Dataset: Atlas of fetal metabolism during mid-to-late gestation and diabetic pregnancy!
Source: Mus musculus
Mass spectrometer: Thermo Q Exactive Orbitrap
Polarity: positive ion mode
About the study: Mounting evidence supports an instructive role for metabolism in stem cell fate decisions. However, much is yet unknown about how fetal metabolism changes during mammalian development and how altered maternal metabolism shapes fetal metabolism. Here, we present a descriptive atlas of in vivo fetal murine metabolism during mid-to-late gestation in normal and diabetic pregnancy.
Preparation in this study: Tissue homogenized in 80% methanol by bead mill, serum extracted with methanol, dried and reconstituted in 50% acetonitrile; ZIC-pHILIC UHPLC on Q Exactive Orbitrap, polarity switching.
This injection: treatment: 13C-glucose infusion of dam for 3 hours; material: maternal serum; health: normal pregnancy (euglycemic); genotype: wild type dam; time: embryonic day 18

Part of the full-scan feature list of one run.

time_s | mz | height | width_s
991 | 296.970 | 5.9e4 | 28
991 | 274.957 | 5.9e4 | 25
991 | 317.915 | 5.6e4 | 22
991 | 592.800 | 5.2e4 | 22
991 | 209.972 | 5.1e4 | 22
991 | 664.345 | 5.0e4 | 12
991 | 274.791 | 4.2e4 | 25
991 | 228.950 | 4.0e4 | 79
991 | 580.364 | 3.8e4 | 12
991 | 72.758 | 3.6e4 | 16
991 | 318.750 | 3.5e4 | 25
991 | 801.310 | 3.5e4 | 25
991 | 804.754 | 3.4e4 | 22
991 | 224.185 | 3.1e4 | 22
991 | 275.057 | 2.9e4 | 22
991 | 213.018 | 2.6e4 | 16
991 | 212.968 | 2.5e4 | 19
991 | 86.536 | 2.0e4 | 16
991 | 74.229 | 2.0e4 | 12
994 | 168.888 | 2.3e5 | 22
994 | 682.822 | 1.0e5 | 13
994 | 671.831 | 9.4e4 | 13
994 | 724.813 | 9.3e4 | 13
994 | 629.841 | 8.8e4 | 13
994 | 693.813 | 7.6e4 | 13
994 | 587.850 | 6.5e4 | 13
994 | 713.823 | 6.0e4 | 13
994 | 168.935 | 5.8e4 | 28
994 | 651.823 | 5.6e4 | 16
994 | 609.831 | 5.1e4 | 13
994 | 556.850 | 4.6e4 | 13
994 | 318.958 | 4.1e4 | 22
994 | 102.055 | 3.3e4 | 493
994 | 106.983 | 3.0e4 | 25
994 | 106.942 | 2.4e4 | 28
994 | 380.704 | 2.2e4 | 16
997 | 816.783 | 2.1e5 | 16
997 | 670.801 | 2.0e5 | 16
997 | 168.923 | 1.9e5 | 19
997 | 900.764 | 1.4e5 | 16
